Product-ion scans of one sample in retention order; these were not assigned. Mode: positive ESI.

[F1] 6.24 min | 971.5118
497.251 / 100, 313.214 / 20, 207.026 / 47

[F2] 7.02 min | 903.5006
463.245 / 76, 313.214 / 80, 173.021 / 100

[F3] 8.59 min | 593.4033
593.400 / 100, 530.173 / 6, 525.227 / 6, 520.402 / 5, 485.474 / 6, 478.514 / 6, 456.227 / 9, 449.287 / 15, 407.276 / 10, 381.262 / 10, 367.210 / 10, 351.217 / 6, 333.110 / 10, 333.072 / 13, 332.098 / 5, 299.348 / 5, 295.150 / 6, 291.109 / 6, 235.129 / 6, 123.135 / 6, 123.081 / 9, 111.005 / 5, 95.085 / 8, 81.070 / 6

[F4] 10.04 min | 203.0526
203.049 / 100, 196.074 / 3, 147.117 / 5, 109.101 / 4, 87.898 / 3

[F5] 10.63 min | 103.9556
62.929 / 100, 60.081 / 3

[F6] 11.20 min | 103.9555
62.929 / 100, 60.081 / 6

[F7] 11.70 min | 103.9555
62.929 / 100, 60.081 / 6

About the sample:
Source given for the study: environmental samples
MS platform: Q Exactive
Study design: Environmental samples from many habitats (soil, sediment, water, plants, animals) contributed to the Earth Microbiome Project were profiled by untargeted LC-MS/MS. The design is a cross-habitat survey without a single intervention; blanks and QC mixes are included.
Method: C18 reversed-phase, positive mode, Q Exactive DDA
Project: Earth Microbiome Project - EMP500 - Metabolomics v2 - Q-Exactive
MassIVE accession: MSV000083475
